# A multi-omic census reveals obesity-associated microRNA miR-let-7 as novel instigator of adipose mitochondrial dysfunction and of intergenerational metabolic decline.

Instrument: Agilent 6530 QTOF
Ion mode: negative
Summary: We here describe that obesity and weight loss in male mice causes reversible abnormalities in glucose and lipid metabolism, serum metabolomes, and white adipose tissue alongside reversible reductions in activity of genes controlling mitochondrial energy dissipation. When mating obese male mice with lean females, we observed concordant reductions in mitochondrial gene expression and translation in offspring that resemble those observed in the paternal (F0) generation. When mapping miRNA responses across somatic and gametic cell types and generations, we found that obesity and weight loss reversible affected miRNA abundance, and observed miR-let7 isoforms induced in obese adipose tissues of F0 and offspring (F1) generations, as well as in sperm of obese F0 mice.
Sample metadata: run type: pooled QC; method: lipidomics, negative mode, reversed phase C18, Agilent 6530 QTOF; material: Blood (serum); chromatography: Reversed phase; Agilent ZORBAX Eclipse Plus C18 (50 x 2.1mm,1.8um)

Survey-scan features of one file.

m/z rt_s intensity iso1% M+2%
549.197 126 1.5e3 - -
631.201 126 1.5e3 - -
555.216 126 2.1e3 21 -
146.976 126 1.3e3 - -
339.212 126 1.2e3 - -
181.010 126 1.1e3 - -
599.360 127 1.5e3 53 -
363.178 127 2.1e3 - -
467.196 127 2.1e3 - -
312.179 127 1.6e3 - -
422.142 127 1.6e3 - -
1647.986 127 1.5e3 35 -
390.296 128 1.1e3 - -
113.074 128 3.3e3 - -
384.312 128 2.7e3 - -
805.988 128 1.9e3 - -
325.185 128 1.2e3 - -
401.136 130 1.7e3 - -
454.121 130 1.6e3 - -
463.296 130 1.1e3 - -
233.030 131 2.4e3 - -
676.386 131 1.1e3 - -
174.004 131 2.9e3 - -
456.998 131 1.9e3 - -
300.011 131 1.4e3 - -
545.016 132 2.6e3 - -
197.966 132 2.5e3 - -
377.091 132 1.3e3 - -
292.026 132 1.3e3 - -
221.015 132 1.5e3 - -
195.086 132 1.5e3 - -
301.008 133 1.2e3 - -
337.222 133 1.2e3 - -
299.260 133 2.4e3 - -
155.005 133 1.9e3 - -
283.040 134 1.4e3 - -
709.023 134 1.3e3 - -
335.037 134 1.2e3 - -
448.174 135 1.2e3 - -
181.073 135 1.6e3 - -
422.148 136 1.5e3 - -
219.007 137 1.5e3 - -
362.198 137 1.2e3 - -
311.172 137 1.1e3 - -
435.209 137 1.1e3 - -
423.149 138 1.7e3 - -
253.032 138 1.1e3 - -
555.339 138 1.3e3 - -
538.999 139 1.7e3 - -
377.089 139 1.2e3 - -
239.062 140 1.3e3 - -
383.223 140 1.9e3 27 -
265.217 141 1.5e3 - -
283.035 142 1.5e3 - -
265.213 142 1.5e3 - -
197.050 142 1.5e3 - -
195.088 143 1.4e3 - -
240.978 143 1.3e3 - -
171.099 143 1.4e3 - -
585.347 143 1.2e3 - -
576.216 145 1.3e3 33 -
393.178 145 1.2e3 - -
745.233 145 1.1e3 - -
639.403 145 2.0e3 - -
605.409 145 1.3e3 - -
741.510 146 2.4e3 53 -
775.434 146 2.0e3 55 -
851.422 146 1.9e3 50 -
687.413 146 1.9e3 62 -
349.209 146 1.8e3 - -
171.104 146 1.7e3 - -
694.433 146 1.4e3 50 -
533.292 146 1.1e3 - -
663.234 146 2.0e3 33 -
739.217 146 1.8e3 33 -
769.419 146 1.7e3 56 -
395.243 146 1.7e3 - -
447.232 146 1.5e3 - -
823.512 146 1.3e3 49 -
806.434 146 1.3e3 - -
594.351 146 1.2e3 - -
377.095 146 1.1e3 - -
630.320 146 1.1e3 - -
351.199 147 3.1e3 - -
612.427 147 3.0e3 40 -
365.233 147 2.9e3 - -
321.208 147 2.4e3 - -
471.199 147 2.1e3 34 -
523.259 147 2.1e3 36 31
1174.220 147 1.8e3 58 -
325.215 147 1.7e3 - -
711.321 147 1.7e3 - -
412.212 147 1.5e3 40 -
283.040 147 1.5e3 - -
821.222 147 1.3e3 - -
563.287 147 1.2e3 - -
515.206 147 1.2e3 - -
651.201 147 1.1e3 - -
657.217 147 3.3e3 28 -
577.319 147 2.9e3 42 -
305.218 147 1.9e3 - -
477.240 147 1.4e3 43 -
403.209 147 1.3e3 - -
391.262 148 3.0e3 30 -
311.176 148 2.5e3 - -
433.204 148 1.6e3 - -
711.312 148 1.4e3 - -
640.408 148 1.2e3 - -
629.314 148 2.9e3 - -
601.282 148 2.1e3 34 -
291.201 148 1.9e3 - -
352.210 148 1.7e3 - -
431.180 148 1.3e3 - -
195.085 148 1.2e3 - -
551.288 149 1.5e3 - -
340.127 149 1.5e3 - -
578.332 149 1.1e3 - -
422.142 150 1.8e3 - -
423.146 150 1.4e3 - -
464.315 150 1.3e3 - -
146.975 150 1.1e3 - -
225.008 151 1.8e3 - -
655.422 151 2.5e3 47 -
101.007 152 1.6e3 - -
313.082 152 1.1e3 - -
627.019 153 2.2e3 - -
113.074 153 3.1e3 - -
216.937 153 1.7e3 - -
454.120 153 1.4e3 - -
377.093 154 1.1e3 - -
792.859 154 1.1e3 - -
422.149 155 1.7e3 - -
300.013 155 1.5e3 - -
171.099 155 1.3e3 - -
225.011 156 1.8e3 - -
703.004 156 1.3e3 - -
541.319 156 1.2e3 - -
549.321 156 1.1e3 - -
321.002 156 1.1e3 - -
983.007 157 1.2e3 - -
397.229 157 2.0e3 - -
423.152 157 1.9e3 - -
218.938 157 1.2e3 - -
444.333 157 1.1e3 - -
417.317 157 1.1e3 - -
323.222 158 2.9e3 28 -
101.936 158 1.2e3 - -
403.123 158 1.2e3 - -
305.220 159 2.5e3 - -
138.023 159 1.7e3 - -
269.248 159 1.6e3 - -
158.939 159 1.5e3 - -
401.139 159 1.3e3 - -
405.226 159 1.2e3 - -
221.011 159 1.6e3 - -
155.002 159 1.5e3 - -
234.977 159 1.1e3 - -
311.172 160 1.8e3 - -
752.512 160 1.5e3 50 -
325.186 160 1.1e3 - -
291.010 161 1.7e3 - -
195.085 161 1.6e3 - -
621.002 161 1.6e3 - -
381.232 161 1.6e3 - -
146.976 161 1.4e3 - -
633.036 161 1.3e3 - -
671.268 161 2.5e3 41 51
159.979 161 2.5e3 - -
291.203 161 2.1e3 - -
551.033 162 1.8e3 - -
282.254 162 1.7e3 - -
283.039 162 1.2e3 - -
734.501 163 2.3e3 62 -
321.004 163 1.1e3 - -
277.195 163 2.1e3 - -
497.293 164 1.3e3 - -
300.016 164 1.2e3 - -
325.192 164 1.2e3 - -
101.005 164 2.2e3 - -
778.528 164 1.8e3 78 -
523.363 164 1.3e3 - -
915.533 165 1.3e3 83 -
773.480 165 1.1e3 - -
276.994 165 2.8e3 - -
441.253 165 1.8e3 - -
771.252 165 1.2e3 - -
689.249 166 2.5e3 42 -
765.235 166 2.0e3 - -
579.214 166 1.3e3 - -
283.265 166 3.3e3 - -
446.212 166 3.3e3 - -
497.212 166 2.8e3 29 -
429.224 166 1.9e3 - -
608.246 166 1.9e3 - -
473.262 166 1.8e3 - -
666.432 166 1.4e3 - -
511.224 166 1.4e3 - -
847.236 166 1.2e3 - -
1123.675 166 1.1e3 71 -
459.216 167 2.6e3 27 -
821.477 167 2.5e3 56 -
347.222 167 2.5e3 - -
903.456 167 2.3e3 56 -
883.675 167 2.1e3 66 -
375.214 167 2.1e3 - -
1200.232 167 2.0e3 55 -
740.446 167 1.7e3 52 -
362.391 167 1.7e3 - -
657.438 167 1.7e3 - -
909.469 167 1.5e3 58 -
737.814 167 1.5e3 - -
503.256 167 1.3e3 - -
421.255 167 2.3e3 - -
965.680 167 2.0e3 67 -
620.366 167 2.0e3 - -
1038.737 167 1.8e3 79 -
875.464 167 1.7e3 - -
433.332 167 1.6e3 - -
621.361 167 1.5e3 - -
713.446 167 1.5e3 - -
1047.680 167 1.3e3 61 -
848.535 167 1.3e3 70 -
501.200 167 1.2e3 - -
759.455 167 1.2e3 - -
823.494 167 1.1e3 - -
555.259 167 1.1e3 - -
793.462 168 3.0e3 - -
677.454 168 2.6e3 59 -
794.471 168 2.5e3 45 -
319.233 168 1.4e3 - -
503.249 168 1.3e3 - -
931.670 168 1.3e3 69 -
655.247 168 1.3e3 - -
541.221 168 1.2e3 - -
463.210 168 2.8e3 37 -
412.215 168 2.4e3 - -
495.369 168 2.4e3 38 -
692.415 168 1.6e3 - -
900.526 168 1.4e3 - -
851.467 168 1.2e3 60 -
1013.674 168 1.2e3 72 -
907.673 168 1.1e3 - -
769.460 169 3.1e3 54 31
573.244 169 3.0e3 42 -
735.464 169 2.2e3 - -
415.300 169 2.2e3 - -
469.265 169 1.8e3 - -
543.224 169 1.6e3 - -
419.224 169 1.2e3 - -
461.223 169 2.0e3 31 -
401.216 169 1.8e3 - -
339.205 169 1.7e3 - -
527.252 169 1.4e3 - -
668.408 169 1.4e3 - -
763.444 169 1.2e3 - -
567.227 169 1.1e3 - -
388.214 170 2.5e3 - -
304.379 170 2.4e3 - -
689.425 170 1.9e3 48 -
217.123 170 1.8e3 - -
631.245 170 1.8e3 41 -
325.188 170 1.2e3 - -
446.208 170 3.1e3 - -
729.458 170 1.7e3 46 -
371.221 171 1.2e3 - -
422.150 172 1.4e3 - -
844.533 172 1.3e3 52 -
291.202 172 1.9e3 - -
431.233 172 1.6e3 - -
195.086 172 1.3e3 - -
181.073 173 1.7e3 - -
226.982 173 1.4e3 - -
101.936 173 1.1e3 - -
493.337 173 2.2e3 - -
276.996 173 2.0e3 - -
223.142 173 1.4e3 - -
146.975 173 1.3e3 - -
709.021 173 1.1e3 - -
423.155 174 1.7e3 - -
636.424 174 1.5e3 49 -
138.021 174 1.3e3 - -
448.176 174 1.1e3 - -
633.036 174 1.1e3 - -
216.940 174 1.1e3 - -
388.031 174 1.2e3 - -
779.493 174 1.1e3 - -
645.130 175 1.4e3 - -
239.062 175 3.2e3 - -
225.062 175 1.8e3 - -
490.283 175 1.7e3 - -
508.356 175 1.7e3 - -
847.540 175 1.2e3 - -
499.174 176 3.3e3 - -
469.031 176 3.3e3 20 -
165.043 176 2.0e3 - -
91.025 176 1.7e3 - -
541.370 176 1.3e3 - -
181.074 176 1.4e3 - -
621.002 176 1.1e3 - -
373.015 177 1.3e3 - -
381.234 177 1.2e3 - -
479.369 178 1.1e3 - -
217.121 178 1.8e3 - -
624.392 178 1.2e3 - -
685.437 179 2.0e3 58 -
305.226 179 1.8e3 - -
576.429 179 1.6e3 - -
473.279 179 1.4e3 - -
291.201 179 2.0e3 - -
735.468 179 1.5e3 - -
409.245 179 1.3e3 - -
715.443 179 1.1e3 - -
687.426 180 1.6e3 - -
639.456 180 1.6e3 - -
763.532 180 1.5e3 - -
823.238 180 1.5e3 - -
375.184 180 1.5e3 - -
417.231 180 1.3e3 - -
475.214 180 1.3e3 - -
666.259 180 1.1e3 - -
377.095 180 1.1e3 - -
422.135 180 2.2e3 - -
340.127 180 2.1e3 - -
557.452 180 1.6e3 - -
155.007 180 1.6e3 - -
297.083 180 1.2e3 - -
341.113 181 3.1e3 - -
313.194 181 3.1e3 - -
397.247 181 3.0e3 - -
861.470 181 2.9e3 - -
596.367 181 2.4e3 - -
493.257 181 1.8e3 - -
631.431 181 1.7e3 - -
713.435 181 1.6e3 - -
319.240 181 1.6e3 - -
477.201 181 1.4e3 - -
280.983 181 1.1e3 - -
811.677 181 3.3e3 60 -
975.683 181 2.7e3 58 26
376.104 181 2.6e3 - -
1051.667 181 2.5e3 69 25
405.224 181 2.1e3 - -
969.664 181 2.1e3 69 -
937.454 181 2.0e3 46 -
454.120 181 1.9e3 - -
422.222 181 1.9e3 - -
887.662 181 1.8e3 67 -
1057.682 181 1.7e3 65 -
352.222 181 1.7e3 - -
689.466 181 1.7e3 - -
943.474 181 1.6e3 - -
403.126 181 1.6e3 - -
555.218 181 1.6e3 - -
395.203 181 1.5e3 - -
118.972 181 1.2e3 - -
643.238 181 1.1e3 - -
609.442 182 3.2e3 - -
449.250 182 2.7e3 - -
517.218 182 2.7e3 - -
479.255 182 2.4e3 - -
741.235 182 2.3e3 30 -
338.390 182 2.3e3 - -
401.137 182 1.8e3 - -
610.437 182 1.7e3 - -
653.214 182 1.5e3 - -
315.192 182 1.4e3 - -
482.156 182 1.3e3 - -
1133.672 182 1.3e3 67 -
219.009 182 1.1e3 - -
396.220 182 1.1e3 - -
116.974 182 2.9e3 - -
1176.233 182 2.5e3 45 -
253.033 182 2.0e3 - -
531.253 182 1.8e3 - -
862.474 182 1.6e3 - -
599.223 182 1.3e3 - -
1019.456 182 1.3e3 - -
473.272 182 1.3e3 - -
569.234 182 1.2e3 - -
675.463 182 1.2e3 - -
559.202 182 1.2e3 - -
381.238 182 1.2e3 - -
473.211 183 2.9e3 27 -
323.222 183 2.8e3 - -
750.536 183 2.3e3 - -
487.229 183 1.7e3 - -
393.265 183 1.3e3 - -
613.255 183 1.1e3 - -
747.252 183 1.7e3 - -
365.258 183 1.2e3 - -
225.007 184 1.9e3 - -
155.004 184 1.8e3 - -
359.000 184 1.6e3 - -
321.002 184 1.4e3 - -
431.195 184 1.2e3 - -
751.534 184 1.6e3 - -
583.466 184 1.5e3 - -
441.254 184 1.5e3 - -
641.421 185 2.9e3 - -
469.259 185 2.4e3 - -
